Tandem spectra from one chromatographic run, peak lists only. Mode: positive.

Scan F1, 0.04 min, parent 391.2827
71.0254	19
85.1222	2
113.0415	24
137.0420	2
148.9737	85
167.0221	17
209.1826	3
251.1073	3
261.2008	17
279.1265	100
279.9638	2
301.1393	3
332.0017	2
333.2712	2
348.2245	6
349.0128	3
371.1643	3
373.9456	5

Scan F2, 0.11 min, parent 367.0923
198.1425	16
231.0828	9
243.2638	14
248.1443	14
271.3418	8
277.0623	10
279.2463	10
303.2044	16
306.9307	30
308.1397	26
308.9840	100
321.2439	28
325.2751	8
331.4098	8
339.9626	50
341.0609	12
349.1454	42
360.1551	7

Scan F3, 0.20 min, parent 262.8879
81.0670	7
121.0217	6
128.8729	7
152.9542	7
167.0063	4
175.0472	11
177.1037	8
193.1041	10
202.8624	21
204.9715	9
216.1039	6
217.0890	20
221.1284	12
222.0660	32
227.1125	18
239.8743	6
245.1790	100
245.8459	5

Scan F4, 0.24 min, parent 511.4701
129.0195	7
163.1714	4
255.3096	8
297.2594	6
311.2520	100
329.2735	48
356.3058	14
366.2308	12
413.2297	17
424.9473	4
439.1593	6
451.3112	18
458.6683	13
469.2065	5
485.2800	5
492.9332	11
493.8586	30
495.5231	4

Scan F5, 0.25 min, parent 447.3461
99.0065	15
141.0284	84
287.2123	9
289.0388	100
307.2487	28
318.2138	7
343.2683	8
360.9928	10
374.1585	11
386.9441	21
388.9786	9
402.6814	14
404.1035	13
405.0713	7
428.9880	52
430.2260	25
431.1913	80
435.2339	10

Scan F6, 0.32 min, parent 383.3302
118.9219	24
130.8890	21
140.9543	16
147.0272	17
163.1285	38
177.1783	21
253.2559	19
266.0558	16
295.1289	16
296.0500	16
297.3260	18
328.1605	28
337.4098	17
339.2113	17
353.3085	24
359.1632	20
365.2408	100
366.2110	56

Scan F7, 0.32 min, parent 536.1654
197.1299	6
281.0309	30
299.0468	10
311.9179	4
314.9449	3
362.2772	3
475.9623	4
476.8102	6
477.8932	3
492.0156	5
501.2724	3
502.0665	7
503.1512	78
516.8935	5
518.2120	12
519.1977	100
524.6809	4
527.3461	11

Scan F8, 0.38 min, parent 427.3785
111.0004	4
128.9874	13
136.0024	2
185.1027	4
269.2779	100
287.2923	20
289.2253	3
310.3045	2
315.3672	18
348.2188	3
365.1024	2
383.9136	3
385.1508	3
401.0079	2
404.4262	2
408.3964	7
409.3476	7
410.2303	3

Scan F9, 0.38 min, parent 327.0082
88.8664	5
133.0627	10
175.0689	15
209.0304	15
221.0601	6
244.0289	7
250.9144	100
253.1145	6
261.0506	5
266.1259	5
267.0226	19
283.0786	10
284.9688	11
291.2341	15
300.9412	12
309.1919	23
310.1840	14
310.9491	6

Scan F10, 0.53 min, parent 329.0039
87.0452	18
165.0457	16
174.8235	25
197.1756	10
207.9388	5
237.2705	7
239.1465	10
251.0411	69
253.1057	100
255.1935	12
269.1328	15
271.2990	16
283.0147	7
297.3005	7
298.9491	10
301.2774	19
311.0984	44
312.2039	13

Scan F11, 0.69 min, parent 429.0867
165.0828	9
201.2130	6
208.9440	9
258.1832	6
269.2423	18
297.1752	4
319.0012	18
341.0325	100
347.2510	8
359.1296	17
369.0175	6
381.0336	4
385.3895	17
386.0441	4
394.3505	5
401.4223	12
410.8705	7
412.2054	19

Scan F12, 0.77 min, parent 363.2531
128.9211	4
148.9253	6
245.3034	8
247.1133	38
264.9709	34
275.8329	5
289.1871	14
303.0645	40
304.0287	10
331.0926	6
335.3867	11
340.0262	27
344.2697	23
344.9783	37
346.1931	100

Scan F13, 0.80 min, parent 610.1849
285.2620	6
298.7623	8
313.3183	12
337.3778	12
355.1811	100
356.8902	5
371.1654	13
425.4775	9
512.4084	13
534.5363	5
567.2170	9
574.1505	12
575.6100	43
577.3696	4
592.1021	42
593.4056	11
599.3114	5
600.8622	5

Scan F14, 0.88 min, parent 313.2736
111.0474	13
129.0101	20
161.0101	8
183.1086	14
217.0699	18
221.1501	11
239.2133	12
250.8753	4
253.0685	18
254.0175	22
257.0709	21
259.3106	18
268.1858	5
271.2860	5
272.2642	14
295.2287	100

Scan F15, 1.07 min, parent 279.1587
131.1707	3
145.1931	3
148.9691	33
167.0675	10
170.9472	3
189.1249	4
203.9370	7
205.0196	100
215.1716	2
219.0677	11
221.0006	2
237.8230	6
261.1545	19

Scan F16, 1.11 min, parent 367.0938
175.2166	5
189.1199	4
199.1371	7
241.2185	4
247.2793	4
251.2552	2
277.2314	4
301.3286	6
305.3430	6
307.0596	10
308.9152	100
325.1253	2
331.1077	2
332.2516	3
340.1848	23
343.1588	3
349.3010	14

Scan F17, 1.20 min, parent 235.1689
149.0915	9
155.1457	7
157.0653	14
161.1116	13
194.0397	4
199.1742	14
217.1468	100

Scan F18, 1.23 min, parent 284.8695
109.1330	5
115.1114	4
124.9997	7
128.1379	7
144.9714	6
160.9759	7
164.9290	12
164.9840	5
197.1429	6
219.2078	5
222.9691	13
268.2893	5
284.8699	100

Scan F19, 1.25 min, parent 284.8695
99.1149	7
105.1420	8
111.1206	13
133.1509	10
137.1768	8
159.1365	9
168.1297	18
175.1632	9
200.1192	25
225.1958	23
239.1985	19
240.9863	9
243.0955	5
248.2822	24
249.2325	13
253.0569	6
257.2312	8
267.2535	100

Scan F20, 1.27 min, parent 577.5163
122.9710	30
163.0138	21
239.2881	100
240.2472	18
247.1805	55
266.3201	33
313.3367	83
365.7616	21
429.0183	19
448.0987	19
489.0606	25
503.7216	31
517.4620	20
546.4639	29
550.5485	29
559.3386	18
560.9483	35
569.0009	28

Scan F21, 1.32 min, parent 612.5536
181.1840	8
282.1743	11
313.3172	34
314.0703	9
338.3319	15
355.1823	21
356.0618	27
357.0476	100
466.9596	11
549.9104	6
553.1614	10
567.9233	7
568.8422	6
571.0662	8
577.6348	25
593.0078	5
594.0144	12
595.3770	50

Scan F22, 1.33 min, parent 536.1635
272.8068	3
281.1519	24
299.0441	12
359.1119	2
477.0791	6
491.9584	9
501.2784	2
503.2259	34
517.8807	20
519.2690	100
527.1890	3

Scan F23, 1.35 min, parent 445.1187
229.0383	3
338.2379	6
339.1350	3
341.1705	27
342.9506	4
359.0516	4
385.0770	10
386.0194	6
401.2943	10
402.9333	3
419.0417	9
420.0354	4
421.8598	3
427.0947	14
428.5262	11
429.1779	100
431.1021	7
437.1994	12

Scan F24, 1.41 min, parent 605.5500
163.1649	13
231.2190	22
247.3089	35
265.2845	100
309.3533	17
319.3746	30
341.4192	43
413.3282	25
419.3640	17
490.1231	13
507.5806	17
513.5663	35
531.7565	14
546.0200	48
561.4025	29
569.8731	18
587.0331	58
587.9561	17

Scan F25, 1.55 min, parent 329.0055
146.9955	7
161.0403	7
171.0009	7
175.1009	31
209.0637	14
211.1896	7
222.1602	10
225.1920	6
243.1557	6
251.0394	29
252.1440	6
253.0547	100
271.0120	7
287.8219	14
301.2669	9
303.1285	15
306.0909	9
311.2499	26

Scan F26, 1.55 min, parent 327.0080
174.9861	19
184.8689	4
197.1717	8
239.0852	5
239.9796	2
249.2479	6
251.0630	100
268.2073	7
269.0823	4
270.9810	3
281.3087	4
291.1635	4
295.1252	7
302.8250	4
309.2255	16

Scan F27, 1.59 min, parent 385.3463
97.0779	13
108.9954	20
123.1309	7
161.1396	5
177.1564	4
193.1882	4
201.1733	4
213.2225	6
217.2373	14
295.2439	5
311.1151	5
323.1563	8
325.1708	8
350.0789	7
359.0124	12
361.1012	7
367.2807	100
368.1370	8

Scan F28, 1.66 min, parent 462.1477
108.9196	13
155.1575	6
234.1848	6
272.0533	4
314.2369	10
332.3357	7
381.4106	12
385.7706	7
386.3965	8
402.0712	13
420.1098	4
420.9417	6
426.1728	5
436.0155	5
439.1370	7
442.0917	14
444.0897	23
445.2355	100

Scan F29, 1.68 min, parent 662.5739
217.1061	27
235.1476	15
341.3268	100
361.3361	19
433.4509	11
450.2081	11
465.1395	9
529.4091	19
551.1635	10
564.9533	16
587.2480	22
591.2374	29
603.2783	14
627.7133	68
636.0796	9
644.1209	45
645.0285	67
645.6824	18

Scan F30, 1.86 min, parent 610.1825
221.0668	3
222.0980	4
224.9542	8
239.2437	3
267.1164	5
281.2000	6
299.0938	7
313.2563	29
355.0951	100
371.1211	6
489.3299	8
535.5839	7
566.2543	6
574.3242	4
577.1644	3
592.6822	20
593.4283	6
600.9062	4

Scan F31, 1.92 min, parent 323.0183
119.0849	21
129.0764	12
153.1134	11
179.1305	22
199.1150	14
211.0901	25
225.2250	14
233.0343	31
242.9826	11
263.2372	59
265.0968	50
277.2843	100
279.0323	29
287.3396	18
294.3571	17
295.1578	13
297.0352	33
304.2901	18

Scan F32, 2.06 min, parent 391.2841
71.0343	10
113.0120	30
119.1323	2
148.9326	91
167.0235	20
260.9319	13
279.1292	100
302.9846	4
331.0815	9
344.9957	3
374.4134	2

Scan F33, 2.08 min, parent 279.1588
113.1376	3
121.0401	3
125.0729	3
149.0492	21
153.0849	3
167.1533	5
204.0883	8
205.0225	100
217.1572	3
218.1721	2
219.1535	2
221.1529	4
237.9222	2
243.1771	9
255.7319	8
256.9044	3
261.1321	18
261.9047	2

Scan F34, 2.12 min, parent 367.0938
132.0870	9
149.0243	6
177.1066	7
189.1683	9
194.9566	8
209.2550	6
233.2682	11
237.9546	9
241.2489	5
277.1016	14
289.3189	9
294.9769	17
308.2793	14
309.1031	100
340.1047	40
341.0343	6
349.1348	47
355.2756	10

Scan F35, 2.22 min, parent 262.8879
99.0203	26
151.0779	6
161.1026	19
164.9588	11
179.1945	29
201.2415	4
205.2115	5
220.0749	20
244.1395	31
245.1388	100
246.0166	22

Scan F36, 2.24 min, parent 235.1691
109.1476	5
142.9430	11
147.0091	7
175.0984	15
179.1632	13
193.0205	16
199.1851	17
207.2424	6
215.1986	11
217.1608	100
218.1841	19

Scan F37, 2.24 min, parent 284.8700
160.9754	10
163.0157	7
164.9204	100
187.0508	9
201.0497	7
243.1740	12
263.1115	8
284.8703	67

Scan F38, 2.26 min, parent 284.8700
109.0088	13
224.0806	21
225.1756	45
239.2018	32
240.2744	100
241.1873	24
252.2565	35
257.2448	10
266.3015	12

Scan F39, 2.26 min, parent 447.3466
141.0536	48
149.0721	6
289.1216	100
307.1214	36
330.0391	2
343.0765	4
384.2394	3
387.4409	2
404.8584	10
407.3127	7
429.0323	6
430.1393	13
431.2159	41

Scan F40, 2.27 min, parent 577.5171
135.0967	14
175.2264	10
239.2609	23
265.2778	100
320.2828	10
380.1785	14
470.5004	19
479.2441	10
504.6098	12
517.1802	21
528.2718	21
532.4425	11
534.1312	10
535.4346	10
559.1273	12
560.6477	11
561.5360	12
569.0805	17

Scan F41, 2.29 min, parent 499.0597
183.0675	8
308.1900	9
362.9802	7
369.3180	13
384.2419	9
418.8001	20
439.4334	27
441.3710	12
454.8969	12
456.8953	13
472.6886	16
474.9940	23
480.5107	15
481.1656	100
482.1244	44
482.7988	9
487.5181	26
488.4236	17

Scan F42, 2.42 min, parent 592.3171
191.1240	3
235.1223	6
251.1508	2
279.1987	5
323.1775	10
339.3934	2
367.3599	6
411.3758	3
473.4356	7
529.3592	17
531.1257	2
548.1034	4
557.3676	10
574.3121	5
575.3933	100
583.5418	6

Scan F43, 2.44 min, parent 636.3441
177.1311	3
191.0426	4
235.0992	7
279.1165	3
339.3595	3
367.1921	6
381.1955	3
411.3226	6
429.4072	3
455.3508	4
517.3903	3
557.5204	3
561.3748	3
573.4198	13
601.4393	46
618.6956	14
619.4075	100
627.4662	6

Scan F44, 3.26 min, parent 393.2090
113.9788	4
149.0760	5
154.9180	13
221.1332	5
281.1115	9
303.0388	7
319.1773	5
347.3409	4
348.8716	6
351.4145	7
360.9273	18
367.2557	7
373.0608	6
375.2176	13
376.2520	27
384.6621	100
385.3104	18
386.0068	4

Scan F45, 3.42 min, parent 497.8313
129.0060	4
253.1510	7
258.0048	21
259.0304	6
297.2370	4
298.2991	4
307.1171	2
350.8570	5
399.7751	13
411.7080	9
431.4138	2
435.2363	3
438.3931	2
465.2799	13
479.5028	11
480.9227	100
489.1170	7

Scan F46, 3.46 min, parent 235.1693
118.9395	9
133.0525	4
147.0902	8
149.1601	7
163.8478	13
179.1735	12
193.1271	17
199.1508	13
205.0519	12
217.1872	100

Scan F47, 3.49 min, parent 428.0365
110.9936	13
128.9350	16
130.0313	14
135.9274	100
141.0661	9
186.0671	10
232.2444	19
266.2886	10
269.2580	70
270.2500	10
287.3214	16
288.2722	11
319.0074	42
348.2604	10
367.9193	10
384.9193	10
410.0140	28
411.1743	11

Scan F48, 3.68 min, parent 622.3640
177.0301	3
221.1580	2
273.7994	2
309.1933	2
569.2346	3
587.4329	25
591.6772	3
604.7823	15
605.4716	66
613.2454	100
613.9937	16

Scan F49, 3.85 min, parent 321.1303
101.0144	5
122.9962	3
127.0775	3
148.0384	8
179.0589	5
195.0947	11
203.9835	4
219.1965	7
226.1834	7
241.2459	2
249.1189	9
258.1554	5
260.0073	5
275.2073	9
276.2833	8
289.0614	24
293.2192	3
303.2229	100

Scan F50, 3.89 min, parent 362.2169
84.0606	3
102.0921	39
123.1175	4
184.1670	9
204.1066	19
221.1549	2
222.1513	5
244.0358	16
250.0054	3
251.8484	2
262.1530	100
263.1044	8
306.2859	5
321.2036	3
330.3505	4
344.3024	60
345.3938	7
354.3150	3

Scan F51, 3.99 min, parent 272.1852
81.0455	6
84.0983	2
115.1330	8
123.0758	56
140.1610	100
194.1602	3
197.1977	3
226.1966	2
242.2756	5
254.2975	15
255.2059	58

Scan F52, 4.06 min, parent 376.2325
102.0605	4
144.1043	4
173.2227	3
186.0718	4
204.1086	10
218.9495	4
236.2256	2
255.3230	3
258.2619	12
276.2482	100
287.3003	5
301.2436	3
313.2736	3
320.3508	7
344.2873	25
348.3651	3
358.2854	21
359.1409	17

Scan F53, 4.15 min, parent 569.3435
168.0146	100
202.0954	22
229.8995	6
286.1757	4
369.2807	85
370.3492	4
385.6718	9
423.2522	5
451.4477	24
493.1513	4
498.3316	6
524.7139	4
537.3636	5
551.1208	11
552.0594	13
556.0592	7
560.8643	39
561.5630	19

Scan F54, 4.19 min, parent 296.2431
57.9907	2
100.0951	3
117.1301	7
145.1031	3
176.1065	2
191.1543	4
196.2091	3
209.2233	3
236.1665	3
248.1919	4
251.2857	100
251.9029	2
254.1696	3
255.1285	4
256.1502	2
270.1139	5
278.3491	27
279.2500	34

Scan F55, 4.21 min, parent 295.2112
114.9390	10
117.0546	54
126.9422	9
133.0201	15
145.0376	12
161.1832	10
175.1388	67
179.1955	40
196.1910	8
219.2092	26
235.0146	11
239.1783	9
247.1586	23
249.1489	8
253.2762	11
277.1495	100
278.0856	17
279.2015	10

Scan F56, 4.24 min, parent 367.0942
128.9242	6
193.0715	6
223.2138	8
253.1763	7
283.0341	8
290.1894	7
307.1261	22
309.0431	100
314.3514	7
322.1809	6
323.3737	8
324.9834	8
331.3522	30
335.3993	24
340.1482	25
349.2841	61
350.2782	7
358.4348	9

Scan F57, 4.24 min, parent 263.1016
104.0281	1
106.0406	1
106.9773	1
115.9193	1
146.8100	1
160.8278	1
174.1986	1
200.8058	1
208.1709	1
211.1616	1
227.1255	10
232.9612	1
236.2286	1
263.1021	100

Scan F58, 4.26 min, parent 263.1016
97.0322	7
113.0946	6
114.0120	4
127.0589	7
132.1767	5
137.0642	7
153.0504	6
163.1422	14
165.1611	4
174.9245	7
189.0368	4
219.1893	8
220.9130	3
227.2181	13
228.1635	3
231.1285	10
245.1468	100
245.9410	8

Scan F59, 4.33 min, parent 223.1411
151.0754	2
163.0771	2
164.9576	37
165.0553	4
182.9142	7
191.0703	8
205.1231	3
205.1591	3
207.0339	3
223.1422	100

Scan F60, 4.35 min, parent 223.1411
81.1027	3
121.0233	19
123.0730	49
135.1620	15
137.1235	5
139.1255	13
141.1298	13
149.0185	10
163.1424	24
167.1011	9
177.0802	40
178.0933	5
181.0537	6
182.0469	14
196.0981	4
199.9991	4
205.2270	100
206.7890	5

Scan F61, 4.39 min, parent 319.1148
151.0076	12
162.1490	18
165.0242	15
169.2053	20
177.1861	17
184.0847	14
191.0394	19
229.2232	14
255.2739	31
261.1548	10
271.1793	8
278.9220	15
283.2000	13
284.3011	31
286.2609	25
287.2599	22
301.1515	100
302.1050	29

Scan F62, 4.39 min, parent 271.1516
95.8778	3
176.2107	3
219.0471	4
230.1421	7
256.8773	4
271.1505	100

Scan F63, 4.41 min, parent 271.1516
71.9934	20
111.1238	10
115.0397	11
122.1544	7
128.8753	7
137.9973	9
162.0200	10
164.9609	5
171.0001	35
183.0402	24
196.8481	7
200.1194	12
235.1962	19
239.2775	7
243.2220	10
251.2173	5
253.2824	100
254.1630	10

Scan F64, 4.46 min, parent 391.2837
71.0678	11
113.1325	41
148.9686	100
166.9948	32
243.2282	3
261.2306	14
279.1220	90
330.1982	2
348.3367	3
355.0965	4
359.1653	3
363.2290	3
373.3696	15
375.9484	4

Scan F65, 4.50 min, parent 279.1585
57.0882	3
101.0696	5
109.1213	2
129.1625	2
135.0570	4
141.1470	7
148.9650	26
161.0456	5
167.0664	9
195.1077	5
205.0733	100
205.9792	4
223.2040	2
233.2645	5
243.2346	6
251.2654	5
261.1738	34

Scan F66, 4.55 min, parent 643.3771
184.1701	30
260.1776	20
265.2845	14
302.2637	45
342.3297	49
353.6546	13
443.4866	18
467.4808	45
525.5656	22
543.5256	15
544.6053	13
548.5598	13
560.5236	17
581.4628	14
583.4455	30
623.1764	23
625.3880	50
635.2438	100

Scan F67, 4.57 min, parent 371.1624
128.9460	25
133.0808	38
146.9828	25
159.0395	15
177.0497	32
195.0477	22
200.9868	20
221.2827	41
239.1609	20
259.2020	100
283.1781	20
285.2006	15
311.1679	26
336.1198	32
353.2548	88
354.1908	27
355.1942	51
362.3455	56

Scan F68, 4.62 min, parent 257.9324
114.0600	26
123.1175	35
153.9548	24
160.0834	100
163.1763	24
223.1333	42
257.9338	42

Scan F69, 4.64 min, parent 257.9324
85.1155	5
131.8981	7
137.0478	6
140.1752	5
144.0583	4
155.1547	9
159.0219	3
160.0607	44
171.1197	7
197.7996	14
213.0840	8
214.1853	5
216.1829	3
223.1434	15
226.1039	24
240.2295	60
241.2192	100
249.2584	8

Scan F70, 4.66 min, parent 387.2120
125.0653	17
175.1466	10
216.1222	57
235.2280	9
241.1803	4
265.0280	5
273.2976	4
279.1519	5
292.2996	8
301.9928	8
313.3596	4
340.1815	100
342.0559	7
345.4010	9
349.4209	5
359.0516	20
369.3092	26
370.2035	23

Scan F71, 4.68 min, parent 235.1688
101.0097	4
105.0913	2
121.0262	8
137.0256	15
143.0767	4
149.0853	6
159.1112	5
161.0951	22
163.0238	4
163.8940	3
175.2151	10
175.8754	6
179.1413	24
193.0122	7
198.7985	4
203.1960	5
207.1249	23
217.1391	100

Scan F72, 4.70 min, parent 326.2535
123.1058	15
139.0526	14
151.0104	18
217.2782	18
219.9707	16
232.2873	13
238.2796	20
251.1174	61
263.2907	23
267.2019	14
267.8633	13
290.0801	29
291.2838	12
299.1272	22
302.9283	11
308.2616	93
309.1614	100
313.1794	30

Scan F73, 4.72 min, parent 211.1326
109.0952	12
121.0182	29
134.0307	5
137.0312	19
147.1335	12
149.1430	10
165.1124	50
174.8256	13
176.1143	15
178.9364	27
193.2146	100

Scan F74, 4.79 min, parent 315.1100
101.9750	52
123.0725	27
159.0554	5
164.8453	11
176.1328	19
177.1632	4
213.1581	4
216.0945	100
237.1012	5
255.1246	8
260.1346	10
271.0583	5
279.8803	5
283.1341	24
287.2734	5
294.2693	5
297.1631	12
298.1483	7

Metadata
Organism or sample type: Papio anubis
Acquired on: LTQ Orbitrap Velos (Thermo Scientific)
Preparation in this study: Lipid extraction from fetal left ventricle tissue; nanoACQUITY UPLC HSS T3 reverse-phase column, positive ESI, LTQ Orbitrap Velos, m/z 200-2000.
Material: fetal cardiac tissue
Title: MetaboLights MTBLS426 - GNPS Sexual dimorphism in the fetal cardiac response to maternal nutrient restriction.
